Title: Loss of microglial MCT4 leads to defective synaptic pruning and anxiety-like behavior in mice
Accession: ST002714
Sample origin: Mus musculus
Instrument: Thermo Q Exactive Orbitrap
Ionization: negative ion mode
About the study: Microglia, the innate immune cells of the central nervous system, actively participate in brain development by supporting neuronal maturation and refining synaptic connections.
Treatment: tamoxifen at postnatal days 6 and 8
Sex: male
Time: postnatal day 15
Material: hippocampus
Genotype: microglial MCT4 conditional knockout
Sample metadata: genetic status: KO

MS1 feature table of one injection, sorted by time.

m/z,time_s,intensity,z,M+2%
142.023,185,6.1e3,-,-
172.038,185,5.6e3,-,-
213.149,185,5.4e3,-,-
239.068,185,7.4e3,-,-
269.248,186,8.7e4,1,-
116.923,186,1.5e4,-,-
599.543,186,7.5e3,-,-
160.934,186,4.7e3,-,-
121.028,187,5.1e4,-,-
108.900,187,5.9e3,-,-
110.974,187,5.0e3,-,-
116.923,188,1.7e4,-,-
125.899,188,1.1e4,-,-
116.932,188,1.0e4,-,-
116.971,188,8.3e3,-,-
99.044,188,7.6e3,-,-
85.028,188,6.9e3,-,-
689.580,188,6.4e3,-,-
161.912,188,5.7e3,-,-
119.945,188,5.3e3,-,-
134.864,188,5.3e3,-,-
365.288,188,4.9e3,-,-
105.019,188,7.9e3,-,-
132.953,188,7.8e3,-,-
195.066,188,5.8e3,-,-
74.023,188,5.7e3,-,-
115.002,189,5.9e3,-,-
167.020,189,5.9e3,-,-
136.990,189,5.1e3,-,-
121.028,189,4.6e4,-,-
214.109,189,6.0e3,-,-
315.145,189,5.4e3,-,-
513.358,189,5.1e3,-,-
223.118,190,6.7e3,-,-
393.277,190,8.5e4,1,30
403.306,190,5.4e4,-,-
333.280,191,3.2e4,-,-
269.248,191,9.3e4,-,-
114.008,192,1.7e4,-,-
145.027,192,1.1e4,-,-
536.407,192,7.0e3,-,-
117.008,192,6.9e3,-,-
108.032,192,6.5e3,-,-
289.129,192,5.8e3,-,-
125.899,193,1.0e4,-,-
156.019,193,7.5e3,-,-
125.059,193,5.5e3,-,-
295.264,193,9.8e3,-,-
313.164,193,5.0e3,-,-
359.295,194,3.5e4,-,-
392.319,194,7.3e3,-,-
197.046,195,8.7e3,-,-
145.998,195,6.7e3,-,-
235.073,195,6.4e3,-,-
155.978,195,6.5e3,-,-
97.064,195,5.5e3,-,-
136.890,196,8.4e4,-,-
339.199,196,5.9e4,1,-
121.028,196,5.9e4,-,-
293.179,196,4.2e4,-,-
175.061,196,4.2e4,-,-
161.082,196,4.1e4,-,-
533.351,196,3.1e4,-,-
134.071,196,2.7e4,-,-
183.067,196,2.6e4,-,-
227.104,196,2.5e4,-,-
146.054,196,2.5e4,-,-
187.073,196,2.5e4,-,-
326.187,196,2.2e4,-,-
190.072,196,2.1e4,-,-
392.283,196,1.7e4,-,-
611.383,196,1.7e4,-,-
212.978,196,1.7e4,-,-
125.034,196,1.6e4,-,-
121.059,196,1.6e4,-,-
451.325,196,1.5e4,-,-
594.374,196,1.4e4,-,-
132.899,196,1.3e4,-,-
369.258,196,1.2e4,-,-
580.359,196,1.2e4,-,-
362.285,196,1.1e4,-,-
133.990,196,1.1e4,-,-
590.338,196,1.1e4,-,-
99.007,196,1.1e4,-,-
166.061,196,1.1e4,-,-
129.044,196,1.0e4,-,-
641.570,196,1.0e4,-,-
125.899,196,9.6e3,-,-
228.100,196,9.4e3,-,-
306.200,196,9.4e3,-,-
115.002,196,9.0e3,-,-
203.093,196,8.3e3,-,-
201.052,196,8.3e3,-,-
279.111,196,8.1e3,-,-
273.134,196,8.0e3,-,-
242.985,196,7.8e3,-,-
513.357,196,7.7e3,-,-
189.088,196,7.6e3,-,-
165.019,196,7.6e3,-,-
700.527,196,7.4e3,-,-
794.545,196,7.1e3,-,-
224.068,196,7.1e3,-,-
227.092,196,7.1e3,-,-
454.273,196,6.9e3,-,-
110.974,196,6.8e3,-,-
112.014,196,6.5e3,-,-
74.023,196,6.2e3,-,-
66.008,196,7.7e4,-,-
110.034,196,7.1e4,-,-
82.028,196,6.7e4,-,-
68.013,196,6.1e4,-,-
198.078,196,5.9e4,-,-
225.089,196,5.2e4,-,-
80.024,196,4.3e4,-,-
252.100,196,2.9e4,-,-
67.029,196,2.7e4,-,-
98.034,196,2.7e4,-,-
205.072,196,2.6e4,-,-
189.077,196,2.5e4,-,-
201.088,196,2.5e4,-,-
137.045,196,2.1e4,-,-
81.044,196,1.7e4,-,-
393.296,196,1.6e4,-,-
178.061,196,1.6e4,-,-
229.084,196,1.6e4,-,-
216.088,196,1.5e4,-,-
191.056,196,1.5e4,-,-
85.003,196,1.5e4,-,-
243.099,196,1.3e4,-,-
135.055,196,1.2e4,-,-
152.045,196,1.2e4,-,-
122.054,196,1.2e4,-,-
151.061,196,1.2e4,-,-
92.032,196,1.1e4,-,-
108.032,196,1.1e4,-,-
197.082,196,1.1e4,-,-
228.088,196,1.0e4,-,-
84.019,196,1.0e4,-,-
94.011,196,9.3e3,-,-
100.002,196,9.2e3,-,-
78.917,196,9.2e3,-,-
229.108,196,8.9e3,-,-
94.028,196,8.4e3,-,-
174.030,196,8.3e3,-,-
293.127,196,7.9e3,-,-
105.019,196,7.9e3,-,-
204.052,196,7.6e3,-,-
207.011,196,7.6e3,-,-
123.066,196,7.1e3,-,-
237.053,196,6.8e3,-,-
312.172,197,2.3e4,-,-
536.380,197,1.4e4,-,-
755.526,197,1.3e4,-,-
468.289,197,1.2e4,-,-
485.270,197,9.8e3,-,-
102.955,197,7.3e3,-,-
701.536,197,7.1e3,-,-
138.066,197,4.5e4,-,-
177.077,197,3.0e4,-,-
224.093,197,1.5e4,-,-
255.100,197,7.9e3,-,-
202.109,197,7.3e3,-,-
82.016,198,1.7e4,-,-
140.009,198,7.9e3,-,-
212.093,199,2.6e4,-,-
148.070,199,1.0e4,-,-
77.013,199,7.6e3,-,-
107.024,199,8.6e4,-,-
158.046,199,6.9e4,-,-
161.046,199,6.7e4,-,-
133.014,199,6.3e4,-,-
149.046,199,5.3e4,-,-
174.041,199,4.6e4,-,-
136.014,199,3.5e4,-,-
188.057,199,3.2e4,-,-
150.030,199,2.9e4,-,-
144.043,199,2.8e4,-,-
157.014,199,2.2e4,-,-
183.041,199,1.9e4,-,-
181.051,199,1.9e4,-,-
162.041,199,1.7e4,-,-
162.030,199,1.7e4,-,-
91.012,199,1.4e4,-,-
264.100,199,1.3e4,-,-
172.070,199,1.2e4,-,-
194.046,199,1.1e4,-,-
172.050,199,1.1e4,-,-
187.025,199,1.1e4,-,-
191.093,199,1.0e4,-,-
158.022,199,9.3e3,-,-
210.041,199,8.7e3,-,-
135.038,199,8.5e3,-,-
235.073,199,8.3e3,-,-
253.120,199,7.3e3,-,-
216.052,199,7.0e3,-,-
214.036,199,6.6e3,-,-
224.057,199,6.2e3,-,-
119.006,199,6.0e3,-,-
156.030,200,4.7e4,-,-
128.011,200,2.9e4,-,-
